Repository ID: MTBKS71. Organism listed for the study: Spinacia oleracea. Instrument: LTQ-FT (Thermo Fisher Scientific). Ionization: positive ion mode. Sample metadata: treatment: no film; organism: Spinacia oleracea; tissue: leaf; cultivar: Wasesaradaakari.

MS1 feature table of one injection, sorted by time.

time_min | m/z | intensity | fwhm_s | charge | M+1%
19.47 | 714.252 | 2.1e4 | 8 | - | -
19.47 | 552.838 | 1.9e4 | 25 | - | -
19.47 | 1082.066 | 1.9e4 | 6 | 3 | 101
19.47 | 425.260 | 1.3e4 | 25 | - | -
19.51 | 833.238 | 2.2e4 | 8 | - | -
19.51 | 563.234 | 1.7e4 | 8 | - | -
19.51 | 965.396 | 1.2e4 | 8 | - | -
19.57 | 614.272 | 1.8e4 | 8 | - | -
19.57 | 502.588 | 1.0e4 | 14 | - | -
19.57 | 469.354 | 1.0e4 | 66 | - | -
19.57 | 266.233 | 8.7e3 | 40 | - | -
19.61 | 1024.717 | 1.5e4 | 10 | - | -
19.61 | 1049.057 | 9.5e3 | 6 | 3 | 119
19.61 | 551.854 | 8.7e3 | 53 | - | -
19.61 | 539.591 | 7.8e3 | 10 | - | -
19.64 | 388.213 | 1.8e4 | 8 | - | -
19.64 | 521.203 | 1.5e4 | 6 | - | -
19.64 | 683.146 | 1.1e4 | 8 | - | -
19.64 | 660.209 | 8.8e3 | 8 | - | -
19.67 | 540.948 | 2.4e4 | 64 | - | -
19.67 | 280.082 | 1.9e4 | 12 | - | -
19.67 | 308.001 | 1.3e4 | 40 | - | -
19.67 | 1139.656 | 1.2e4 | 27 | - | -
19.67 | 813.967 | 1.2e4 | 10 | - | -
19.67 | 1124.685 | 1.2e4 | 29 | - | -
19.67 | 302.124 | 9.2e3 | 8 | - | -
19.67 | 1157.323 | 8.4e3 | 10 | - | -
19.67 | 768.793 | 7.9e3 | 8 | - | -
19.70 | 666.157 | 9.7e3 | 10 | - | -
19.70 | 660.067 | 8.9e3 | 12 | - | -
19.70 | 249.206 | 7.6e3 | 58 | - | -
19.70 | 491.176 | 7.4e3 | 8 | - | -
19.73 | 732.572 | 2.6e4 | 8 | - | -
19.73 | 609.219 | 1.2e4 | 10 | - | -
19.73 | 541.282 | 1.1e4 | 40 | - | -
19.77 | 1001.375 | 2.0e4 | 8 | - | -
19.77 | 1002.707 | 1.9e4 | 8 | - | -
19.77 | 813.857 | 1.5e4 | 11 | - | -
19.77 | 865.333 | 1.1e4 | 8 | - | -
19.77 | 732.672 | 8.5e3 | 13 | - | -
19.80 | 486.219 | 2.7e4 | 10 | - | -
19.80 | 819.221 | 2.2e4 | 8 | - | -
19.80 | 791.802 | 1.6e4 | 8 | - | -
19.80 | 791.599 | 1.5e4 | 10 | - | -
19.80 | 732.472 | 1.3e4 | 15 | - | -
19.80 | 339.108 | 1.2e4 | 8 | - | -
19.80 | 813.745 | 8.3e3 | 8 | - | -
19.83 | 659.835 | 2.2e4 | 8 | - | -
19.83 | 552.853 | 1.8e4 | 6 | - | -
19.83 | 732.372 | 1.6e4 | 11 | - | -
19.86 | 394.879 | 2.2e4 | 30 | - | -
19.86 | 536.198 | 1.9e4 | 12 | - | -
19.86 | 460.691 | 1.9e4 | 49 | - | -
19.86 | 785.409 | 1.5e4 | 15 | 3 | 135
19.86 | 785.632 | 1.4e4 | 11 | - | -
19.86 | 308.000 | 8.7e3 | 13 | - | -
19.89 | 789.745 | 2.9e4 | 21 | 2 | 49
19.89 | 552.828 | 2.7e4 | 29 | - | -
19.89 | 707.168 | 2.5e4 | 11 | - | -
19.89 | 921.363 | 2.2e4 | 75 | - | -
19.89 | 642.974 | 2.2e4 | 13 | - | -
19.89 | 707.271 | 1.9e4 | 7 | - | -
19.89 | 589.392 | 1.7e4 | 9 | - | -
19.89 | 964.363 | 1.6e4 | 9 | - | -
19.89 | 982.991 | 1.5e4 | 6 | - | -
19.89 | 368.557 | 1.3e4 | 25 | - | -
19.89 | 665.794 | 7.9e3 | 13 | - | -
19.92 | 642.883 | 2.7e4 | 9 | - | -
19.92 | 236.184 | 2.4e4 | 27 | - | -
19.92 | 425.246 | 2.3e4 | 21 | - | -
19.92 | 394.871 | 2.1e4 | 13 | - | -
19.92 | 460.682 | 2.0e4 | 17 | - | -
19.92 | 502.568 | 1.8e4 | 23 | - | -
19.92 | 811.192 | 1.7e4 | 13 | - | -
19.92 | 368.548 | 1.4e4 | 25 | - | -
19.92 | 1204.519 | 1.0e4 | 11 | 2 | 134
19.92 | 269.804 | 8.3e3 | 21 | - | -
19.92 | 325.191 | 8.0e3 | 9 | - | -
19.95 | 921.343 | 3.0e4 | 9 | - | -
19.95 | 1105.601 | 3.0e4 | 7 | - | -
19.95 | 982.034 | 2.7e4 | 7 | - | -
19.95 | 425.241 | 2.7e4 | 9 | - | -
19.95 | 502.558 | 2.6e4 | 7 | - | -
19.95 | 552.819 | 2.5e4 | 19 | - | -
19.95 | 425.253 | 1.9e4 | 37 | - | -
19.95 | 589.560 | 1.5e4 | 15 | - | -
19.95 | 707.070 | 1.3e4 | 19 | - | -
19.95 | 378.030 | 1.1e4 | 30 | - | -
19.95 | 778.499 | 9.9e3 | 17 | - | -
19.95 | 359.736 | 9.3e3 | 25 | - | -
19.98 | 1006.719 | 2.7e4 | 10 | 3 | 99
19.98 | 368.542 | 2.0e4 | 9 | - | -
19.98 | 707.472 | 1.4e4 | 13 | - | -
19.98 | 1097.704 | 1.2e4 | 7 | - | -
20.01 | 883.586 | 1.7e4 | 15 | - | -
20.01 | 614.218 | 1.6e4 | 5 | - | -
20.01 | 643.064 | 1.6e4 | 19 | - | -
20.01 | 614.274 | 1.5e4 | 12 | - | -
20.01 | 785.519 | 1.3e4 | 19 | - | -
20.01 | 607.203 | 9.7e3 | 6 | - | -
20.04 | 811.924 | 1.7e4 | 11 | - | -
20.04 | 309.998 | 1.2e4 | 45 | - | -
20.08 | 965.259 | 3.1e4 | 6 | - | -
20.08 | 819.221 | 2.8e4 | 8 | - | -
20.08 | 623.210 | 2.6e4 | 6 | - | -
20.08 | 706.911 | 2.4e4 | 10 | - | -
20.08 | 394.884 | 2.2e4 | 37 | - | -
20.08 | 789.762 | 2.2e4 | 35 | - | -
20.08 | 552.838 | 1.8e4 | 8 | - | -
20.08 | 514.746 | 1.5e4 | 21 | - | -
20.11 | 863.219 | 2.8e4 | 16 | - | -
20.11 | 691.053 | 2.7e4 | 6 | - | -
20.11 | 863.107 | 2.3e4 | 14 | 3 | 182
20.11 | 552.844 | 2.1e4 | 12 | - | -
20.11 | 970.997 | 1.7e4 | 10 | - | -
20.11 | 598.231 | 1.6e4 | 6 | - | -
20.11 | 425.267 | 1.6e4 | 14 | - | -
20.11 | 502.583 | 1.5e4 | 10 | - | -
20.11 | 598.078 | 1.4e4 | 20 | - | -
20.11 | 778.699 | 1.4e4 | 10 | - | -
20.11 | 862.998 | 1.1e4 | 8 | 3 | 237
20.11 | 1111.317 | 1.1e4 | 8 | 1 | 77
20.15 | 776.799 | 2.6e4 | 10 | - | -
20.15 | 597.847 | 2.5e4 | 14 | - | -
20.15 | 971.250 | 2.1e4 | 14 | - | -
20.15 | 812.708 | 2.0e4 | 6 | - | -
20.15 | 648.086 | 1.9e4 | 20 | - | -
20.15 | 970.874 | 1.8e4 | 16 | 2 | 66
20.15 | 777.600 | 1.6e4 | 12 | - | -
20.15 | 812.910 | 1.3e4 | 10 | - | -
20.15 | 859.929 | 1.0e4 | 10 | - | -
20.15 | 764.941 | 8.3e3 | 10 | - | -
20.15 | 614.228 | 7.4e3 | 14 | - | -
20.18 | 374.145 | 2.8e4 | 10 | - | -
20.18 | 236.184 | 2.5e4 | 10 | - | -
20.18 | 706.273 | 2.5e4 | 12 | - | -
20.18 | 777.501 | 2.2e4 | 14 | - | -
20.18 | 971.126 | 1.9e4 | 16 | - | -
20.18 | 357.119 | 1.9e4 | 8 | - | -
20.18 | 404.229 | 1.8e4 | 10 | - | -
20.18 | 812.611 | 1.6e4 | 10 | - | -
20.18 | 730.256 | 1.5e4 | 10 | - | -
20.18 | 469.354 | 1.2e4 | 44 | - | -
20.18 | 738.920 | 1.1e4 | 8 | - | -
20.18 | 1109.855 | 8.9e3 | 10 | - | -
20.18 | 988.473 | 8.6e3 | 16 | - | -
20.18 | 706.230 | 8.5e3 | 14 | - | -
20.22 | 863.223 | 3.0e4 | 16 | 3 | 88
20.22 | 379.039 | 2.8e4 | 49 | - | -
20.22 | 598.155 | 1.7e4 | 18 | - | -
20.22 | 647.416 | 1.3e4 | 14 | - | -
20.25 | 579.146 | 1.6e4 | 8 | - | -
20.25 | 707.093 | 1.5e4 | 16 | - | -
20.25 | 1109.710 | 1.0e4 | 12 | - | -
20.28 | 694.974 | 3.0e4 | 8 | - | -
20.28 | 614.212 | 2.9e4 | 18 | - | -
20.28 | 611.289 | 1.8e4 | 53 | - | -
20.28 | 1139.656 | 8.9e3 | 40 | 1 | 80
20.28 | 738.735 | 7.9e3 | 10 | - | -
20.32 | 394.875 | 1.7e4 | 20 | - | -
20.32 | 368.552 | 1.6e4 | 43 | - | -
20.32 | 1124.686 | 1.4e4 | 38 | - | -
20.35 | 614.240 | 2.5e4 | 6 | - | -
20.35 | 552.816 | 2.2e4 | 10 | - | -
20.35 | 789.734 | 2.1e4 | 14 | - | -
20.35 | 502.562 | 1.6e4 | 6 | - | -
20.35 | 425.246 | 1.5e4 | 8 | - | -
20.35 | 541.282 | 1.2e4 | 10 | - | -
20.35 | 1171.511 | 9.4e3 | 12 | - | -
20.35 | 381.036 | 8.9e3 | 14 | - | -
20.38 | 446.166 | 2.6e4 | 10 | - | -
20.38 | 308.001 | 1.1e4 | 35 | - | -
20.38 | 612.210 | 8.8e3 | 33 | - | -
20.41 | 906.382 | 3.1e4 | 8 | 1 | 47
20.41 | 1123.682 | 1.8e4 | 46 | - | -
20.41 | 951.811 | 9.4e3 | 8 | - | -
20.41 | 266.233 | 8.4e3 | 30 | - | -
20.45 | 540.948 | 2.4e4 | 40 | - | -
20.45 | 614.270 | 1.7e4 | 12 | - | -
20.45 | 875.210 | 1.6e4 | 8 | - | -
20.45 | 502.586 | 1.2e4 | 12 | - | -
20.45 | 425.267 | 1.0e4 | 12 | - | -
20.48 | 789.763 | 1.5e4 | 10 | - | -
20.48 | 552.844 | 1.3e4 | 14 | - | -
20.48 | 1382.047 | 1.2e4 | 16 | - | -
20.48 | 368.562 | 7.8e3 | 8 | - | -
20.51 | 350.117 | 2.5e4 | 43 | 1 | 18
20.51 | 536.228 | 1.8e4 | 10 | - | -
20.51 | 538.286 | 1.6e4 | 6 | - | -
20.51 | 521.260 | 8.9e3 | 6 | - | -
20.51 | 359.737 | 8.1e3 | 31 | - | -
20.51 | 539.587 | 7.2e3 | 8 | - | -
20.55 | 371.207 | 2.1e4 | 6 | - | -
20.55 | 389.217 | 1.5e4 | 8 | - | -
20.58 | 1141.330 | 2.6e4 | 18 | 1 | 52
20.58 | 863.372 | 1.4e4 | 6 | 2 | 116
20.61 | 443.298 | 1.8e4 | 8 | - | -
20.61 | 625.360 | 1.5e4 | 8 | - | -
20.61 | 921.366 | 1.5e4 | 16 | - | -
20.61 | 494.160 | 1.2e4 | 10 | - | -
